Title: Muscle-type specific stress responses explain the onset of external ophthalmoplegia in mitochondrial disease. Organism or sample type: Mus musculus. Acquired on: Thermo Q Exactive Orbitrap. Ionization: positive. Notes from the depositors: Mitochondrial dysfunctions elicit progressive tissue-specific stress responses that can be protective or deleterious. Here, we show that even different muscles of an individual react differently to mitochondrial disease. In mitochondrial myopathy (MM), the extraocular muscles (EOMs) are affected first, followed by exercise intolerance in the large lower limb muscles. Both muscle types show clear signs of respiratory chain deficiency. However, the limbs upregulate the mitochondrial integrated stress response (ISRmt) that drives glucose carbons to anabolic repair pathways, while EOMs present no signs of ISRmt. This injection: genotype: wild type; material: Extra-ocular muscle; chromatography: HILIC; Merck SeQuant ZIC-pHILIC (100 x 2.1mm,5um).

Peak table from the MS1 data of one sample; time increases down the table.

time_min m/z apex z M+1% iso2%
18.60 132.077 3.4e5 - - -
18.64 69.045 3.0e5 - - -
18.66 139.018 1.3e6 - - -
18.66 83.060 8.5e5 - - -
18.66 139.123 3.8e5 - - -
18.66 148.097 3.2e5 - - -
18.66 103.087 1.9e5 - - -
18.66 58.065 1.7e5 - - -
18.86 83.060 9.7e5 - - -
18.86 95.060 3.0e5 - - -
18.90 60.056 4.0e5 - - -
18.92 136.022 4.3e5 - - -
18.92 58.065 1.7e5 - - -
18.96 97.991 6.3e5 - - -
18.96 139.123 3.7e5 - - -
18.96 180.044 1.7e5 - - -
19.00 148.097 3.4e5 - - -
19.00 118.082 1.3e5 - - -
19.10 104.071 1.6e6 - - -
19.10 139.018 1.5e6 - - -
19.16 59.061 1.0e6 - - -
19.16 83.060 6.5e5 - - -
19.20 136.022 4.4e5 - - -
19.24 137.071 8.7e5 - - -
19.24 58.065 1.7e5 - - -
19.26 114.066 1.6e6 - - -
19.26 61.040 6.4e5 - - -
19.34 137.071 1.1e6 - - -
19.34 58.065 1.7e5 - - -
19.36 59.061 1.0e6 - - -
19.40 137.071 1.2e6 - - -
19.42 60.056 2.2e6 - - -
19.42 83.060 6.6e5 - - -
19.42 136.022 4.6e5 - - -
19.50 139.123 3.7e5 - - -
19.58 136.022 4.8e5 - - -
19.58 58.065 1.7e5 - - -
19.60 61.040 5.4e5 - - -
19.60 125.038 1.7e5 - - -
19.66 114.066 1.7e6 - - -
19.66 137.071 8.6e5 - - -
19.70 199.990 1.2e5 - - -
19.76 139.123 4.0e5 - - -
19.76 58.065 1.7e5 - - -
19.85 104.071 1.5e6 - - -
19.85 136.022 5.5e5 - - -
19.85 58.065 1.7e5 - - -
19.89 60.045 1.3e5 - - -
19.95 58.065 1.8e5 - - -
19.97 83.060 7.8e5 - - -
19.97 139.123 3.9e5 - - -
19.97 119.040 3.7e5 - - -
19.99 148.097 2.9e5 - - -
20.09 59.061 1.0e6 - - -
20.09 118.082 1.2e5 - - -
20.11 136.022 4.5e5 - - -
20.17 139.123 3.3e5 - - -
20.19 58.065 1.6e5 - - -
20.19 195.088 1.5e5 - - -
20.21 83.060 5.7e5 - - -
20.27 74.094 1.2e5 - - -
20.29 60.045 1.4e5 - - -
20.31 132.077 3.6e5 - - -
20.35 139.123 3.6e5 - - -
20.35 58.065 1.7e5 - - -
20.37 143.040 6.2e5 - - -
20.39 112.087 2.4e6 - - -
20.39 114.066 2.1e6 - - -
20.39 104.071 1.8e6 - - -
20.39 139.018 1.7e6 - - -
20.39 123.040 1.2e6 1 12 -
20.39 214.090 1.0e6 - - -
20.39 97.991 7.9e5 - - -
20.39 61.040 7.5e5 - - -
20.39 136.022 6.2e5 - - -
20.39 83.060 6.2e5 - - -
20.39 119.040 5.2e5 - - -
20.39 72.081 3.9e5 - - -
20.39 148.097 3.2e5 - - -
20.39 141.051 2.0e5 - - -
20.39 198.001 1.7e5 - - -
20.41 69.045 2.7e5 - - -
20.49 112.087 1.4e6 - - -
20.49 136.022 4.9e5 - - -
20.55 83.060 5.2e5 - - -
20.59 139.018 1.4e6 - - -
20.61 197.017 1.4e5 - - -
20.63 139.123 3.8e5 - - -
20.65 104.071 1.2e6 - - -
20.73 104.071 1.1e6 - - -
20.73 136.022 4.9e5 - - -
20.75 284.197 4.2e5 - - -
20.75 139.123 3.8e5 - - -
20.87 61.040 6.8e5 - - -
20.89 112.087 1.2e6 - - -
20.89 139.123 3.7e5 - - -
20.89 231.116 1.3e5 - - -
20.91 97.991 7.9e5 - - -
20.91 58.065 1.6e5 - - -
21.03 136.022 4.6e5 - - -
21.03 143.040 3.1e5 - - -
21.05 171.959 1.2e5 - - -
21.07 58.065 1.5e5 - - -
21.09 104.071 1.3e6 - - -
21.09 132.077 6.3e5 - - -
21.09 197.008 2.1e5 1 12 -
21.10 83.060 6.4e5 - - -
21.10 212.986 1.5e5 - - -
21.20 139.123 4.1e5 - - -
21.20 69.045 3.1e5 - - -
21.20 98.984 1.2e5 - - -
21.24 132.077 1.4e6 - - -
21.24 128.954 1.8e5 - - -
21.28 114.066 1.6e6 - - -
21.28 112.087 1.4e6 - - -
21.28 83.060 1.3e6 - - -
21.30 327.008 2.5e6 1 11 94
21.30 331.002 7.3e5 1 11 10
21.30 149.023 5.3e5 1 10 -
21.30 279.159 3.6e5 - - -
21.30 372.066 3.1e5 1 13 86
21.30 251.000 2.8e5 - - -
21.30 346.032 2.2e5 - - -
21.30 344.035 2.2e5 - - -
21.30 252.997 1.8e5 - - -
21.30 98.984 1.4e5 - - -
21.30 111.092 1.4e5 - - -
21.30 177.055 1.3e5 - - -
21.32 436.342 1.8e5 1 30 -
21.32 223.097 1.3e5 - - -
21.34 112.087 1.2e6 - - -
21.34 391.284 3.8e5 1 23 -
21.34 464.373 2.4e5 1 30 -
21.38 516.426 1.2e5 1 42 -
21.40 419.315 5.2e5 1 29 -
21.42 338.342 8.5e5 - - -
21.42 115.123 2.0e5 - - -
21.42 256.263 1.4e5 1 21 -
21.42 680.480 1.3e5 1 44 -
21.44 366.373 1.2e5 - - -
21.46 228.232 2.3e5 1 16 -
21.46 288.253 1.9e5 - - -
21.46 327.078 1.3e5 - - -
21.48 113.107 2.5e5 - - -
21.50 339.345 2.0e5 1 14 -
21.50 226.123 1.6e5 - - -
21.58 198.185 7.6e5 1 14 -
21.60 404.187 2.2e5 - - -
21.62 83.060 2.0e6 - - -
21.64 114.066 2.0e6 - - -
21.64 104.071 1.4e6 - - -
21.68 158.096 6.1e5 1 12 -
21.70 222.103 2.9e5 1 13 -
21.76 114.066 2.4e6 - - -
21.76 104.071 1.9e6 - - -
21.76 112.087 1.3e6 - - -
21.76 88.076 9.5e5 - - -
21.82 213.102 1.3e5 1 19 -
21.84 233.111 3.0e5 1 12 -
21.92 198.128 2.1e5 - - -
21.98 203.184 1.2e5 - - -
22.00 104.071 1.4e6 - - -
22.00 82.053 1.2e6 - - -
22.00 81.045 5.1e5 - - -
22.04 288.150 1.3e5 1 23 -
22.08 300.992 2.5e5 - - -
22.10 114.066 1.7e6 - - -
22.12 83.060 2.6e6 - - -
22.16 202.180 1.2e6 - - -
22.16 193.002 1.6e5 - - -
22.16 139.988 1.4e5 - - -
22.22 104.071 1.3e6 - - -
22.22 112.087 7.8e5 - - -
22.24 114.066 1.9e6 - - -
22.50 81.045 5.7e5 - - -
22.54 82.053 1.5e6 - - -
22.78 114.066 2.6e6 - - -
22.78 82.053 2.0e6 - - -
22.78 81.045 7.1e5 - - -
22.86 104.071 1.3e6 - - -
22.96 118.086 2.2e6 - - -
23.02 114.066 1.9e6 - - -
23.24 82.053 1.6e6 - - -
23.38 104.071 1.5e6 - - -
23.40 114.066 2.3e6 - - -
23.40 82.053 2.2e6 - - -
23.40 81.045 7.2e5 - - -
23.44 104.071 1.1e6 - - -
23.60 104.071 1.2e6 - - -
23.74 82.053 1.6e6 - - -
23.74 104.071 1.3e6 - - -
23.74 104.107 2.7e5 - - -
